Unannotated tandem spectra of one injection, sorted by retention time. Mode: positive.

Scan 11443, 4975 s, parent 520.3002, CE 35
183.9808 29.6 / 502.4577 100.0

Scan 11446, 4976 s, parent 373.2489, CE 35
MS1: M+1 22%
203.0584 31.2 / 220.0862 5.2 / 230.1842 3.1 / 258.1965 3.8 / 282.2560 5.4 / 287.2199 4.3 / 290.2647 8.9 / 295.2391 5.2 / 296.2439 4.1 / 302.3232 3.3 / 313.3041 26.0 / 314.3462 6.5 / 323.2742 9.0 / 324.3564 23.1 / 328.2572 3.8 / 330.1388 8.8 / 338.3057 10.7 / 341.2570 59.1 / 345.3088 7.2 / 355.2334 11.0 / 356.3004 100.0

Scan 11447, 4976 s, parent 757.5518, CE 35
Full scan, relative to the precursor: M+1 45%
281.0748 16.1 / 282.0172 13.2 / 342.0449 11.9 / 389.1818 9.6 / 408.3586 11.9 / 416.1857 7.2 / 421.2612 26.0 / 430.2073 14.2 / 433.2048 15.4 / 446.7344 21.3 / 450.6520 10.7 / 486.2376 12.1 / 497.5051 88.1 / 498.3527 77.5 / 501.2104 15.4 / 502.5653 100.0 / 517.4669 21.3 / 520.1102 28.3 / 531.1069 10.7 / 563.4927 11.9 / 574.4763 9.5 / 582.3445 13.1 / 584.5577 36.5 / 597.3176 8.4 / 623.2192 9.5 / 639.5301 14.2 / 660.4293 14.5 / 663.3893 17.7 / 691.3783 16.5 / 715.5097 11.9 / 730.6098 10.7 / 733.5629 9.5 / 741.5067 84.7 / 744.8743 29.5 / 746.4723 29.5

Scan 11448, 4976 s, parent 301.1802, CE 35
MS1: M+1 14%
147.0222 5.9 / 149.0572 8.2 / 169.2053 3.8 / 173.0673 5.1 / 183.0849 3.7 / 188.0997 8.4 / 189.0343 14.6 / 217.2034 3.7 / 230.2487 3.7 / 241.1746 50.3 / 242.2466 3.3 / 255.1630 5.1 / 259.2214 25.6 / 269.2246 18.1 / 270.7010 3.6 / 272.3423 11.8 / 273.2054 33.4 / 283.1925 15.3 / 286.1188 100.0 / 287.1908 6.2

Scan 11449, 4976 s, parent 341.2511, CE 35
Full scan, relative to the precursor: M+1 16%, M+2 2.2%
135.0785 4.8 / 247.2801 4.6 / 282.1693 4.7 / 296.2846 4.2 / 323.2765 100.0 / 324.3279 17.8

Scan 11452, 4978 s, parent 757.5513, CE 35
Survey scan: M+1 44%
293.2551 12.6 / 338.6953 6.7 / 429.1746 7.7 / 430.6833 6.3 / 441.2026 5.8 / 449.2993 6.2 / 459.3920 9.1 / 461.5120 8.2 / 467.3464 6.3 / 479.4100 60.9 / 495.3982 7.7 / 496.4689 12.0 / 497.3748 80.2 / 501.4016 100.0 / 519.3033 20.1 / 520.4099 5.3 / 521.4022 7.9 / 553.6319 12.9 / 563.1453 4.8 / 569.6840 6.7 / 571.3558 7.2 / 573.2899 5.8 / 575.9815 5.8 / 594.0585 6.2 / 596.1837 6.3 / 614.8101 11.0 / 615.4261 6.7 / 628.5702 5.3 / 629.2795 7.2 / 659.6328 5.3 / 697.2275 8.2 / 706.8264 6.3 / 713.0854 5.3 / 725.1528 18.2 / 738.7581 37.2 / 739.5590 37.3

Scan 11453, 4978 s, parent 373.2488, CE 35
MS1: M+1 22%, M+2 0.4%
203.0708 33.6 / 220.1555 5.9 / 230.2114 3.2 / 258.2033 4.4 / 282.2924 5.9 / 287.3190 4.1 / 290.2192 10.4 / 295.2529 5.7 / 296.2851 4.6 / 302.3089 3.8 / 313.2919 27.9 / 314.3882 6.5 / 323.3113 9.7 / 324.2999 26.6 / 328.3566 4.4 / 330.3316 8.0 / 338.2822 11.3 / 341.2902 66.2 / 345.3582 7.2 / 356.2830 100.0

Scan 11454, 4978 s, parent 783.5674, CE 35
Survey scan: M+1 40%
271.3276 16.5 / 329.1224 12.8 / 379.2366 14.0 / 429.1120 10.5 / 462.4899 11.7 / 494.9926 10.6 / 501.1514 11.7 / 502.4323 18.9 / 503.5490 39.6 / 518.3879 12.9 / 521.5093 60.4 / 533.4699 21.0 / 535.8316 19.8 / 553.1019 11.7 / 556.9225 11.7 / 561.4278 15.3 / 574.3577 15.2 / 575.4722 12.9 / 584.3978 21.0 / 605.3531 26.8 / 610.4491 12.9 / 622.5237 11.7 / 641.3817 17.4 / 654.3251 17.5 / 660.7836 17.5 / 661.6194 17.5 / 664.0726 18.9 / 697.8067 16.3 / 718.8665 19.9 / 721.5270 24.5 / 726.6365 14.0 / 739.4824 12.9 / 750.6760 44.4 / 764.3743 25.6 / 765.5803 100.0 / 766.3990 16.3

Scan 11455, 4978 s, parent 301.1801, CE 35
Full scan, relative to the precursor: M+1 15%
143.9657 3.1 / 149.0151 3.4 / 161.0873 3.1 / 172.8570 3.9 / 188.2058 6.7 / 189.0333 18.9 / 199.1222 4.5 / 202.0881 4.6 / 203.1364 3.2 / 241.0847 72.2 / 245.2034 8.2 / 255.1384 4.4 / 259.2393 25.6 / 269.2818 25.1 / 272.3171 8.4 / 273.2935 26.9 / 281.9901 3.5 / 283.1505 27.5 / 284.2170 7.0 / 286.1843 100.0 / 287.1969 5.2

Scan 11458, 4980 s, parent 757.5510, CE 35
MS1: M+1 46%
299.2050 5.5 / 302.1641 7.6 / 338.0797 8.9 / 404.0905 9.6 / 441.5355 6.9 / 455.2335 6.8 / 479.4885 36.9 / 483.4522 6.4 / 497.4120 98.7 / 501.4432 100.0 / 520.4565 9.6 / 579.3917 7.6 / 592.6503 7.5 / 595.4376 5.5 / 604.2090 12.5 / 614.5350 6.2 / 615.7496 11.0 / 627.6230 5.5 / 647.6691 8.9 / 652.5938 11.6 / 654.4057 7.6 / 655.3299 9.7 / 659.7986 9.6 / 669.5983 15.8 / 687.4349 9.6 / 694.3597 10.9 / 695.6590 8.4 / 697.7068 8.3 / 705.5468 7.8 / 708.4948 11.7 / 711.0783 15.1 / 713.5156 21.2 / 715.1750 9.1 / 738.7733 31.4 / 740.6826 8.2 / 741.3652 6.2

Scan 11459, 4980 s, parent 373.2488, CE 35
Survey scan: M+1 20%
203.0737 29.0 / 220.2161 4.3 / 258.2005 4.1 / 282.2498 5.1 / 287.2875 3.1 / 290.2481 8.3 / 295.2065 6.0 / 296.3494 4.0 / 312.3831 3.4 / 313.2827 25.4 / 314.3021 6.4 / 323.3643 8.8 / 324.3904 21.3 / 328.3775 3.1 / 330.3055 6.3 / 338.2925 8.7 / 341.2882 55.4 / 356.2032 100.0

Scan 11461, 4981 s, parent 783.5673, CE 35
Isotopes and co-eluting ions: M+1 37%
447.2087 13.1 / 451.5346 13.1 / 497.2618 11.8 / 505.4169 15.7 / 519.3764 22.2 / 521.3964 70.4 / 523.4732 23.8 / 527.4999 13.1 / 555.5456 22.1 / 558.4700 14.3 / 562.6315 11.8 / 568.5879 18.3 / 575.4178 46.9 / 578.4163 15.7 / 599.5753 35.5 / 605.6650 15.7 / 622.4390 17.1 / 623.8058 14.4 / 631.4587 28.6 / 633.8609 9.9 / 653.2175 11.7 / 659.4080 18.3 / 660.4893 17.5 / 663.3170 52.0 / 666.5630 22.2 / 678.5214 15.7 / 687.3387 17.0 / 707.8054 14.4 / 708.7109 45.3 / 709.4549 11.9 / 721.0182 50.8 / 722.7327 14.6 / 737.6443 23.7 / 750.7893 67.6 / 751.6810 45.5 / 765.4805 100.0

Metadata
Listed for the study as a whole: Petroselinum crispum, blank sample
Instrument: LTQ-FT (Thermo Fisher Scientific)
Sample: cultivar: Paramount; treatment: cultivation shelf grown, 34S labeled; tissue: root; organism: Petroselinum crispum
Title: LC-MS analysis of parsley
Accession: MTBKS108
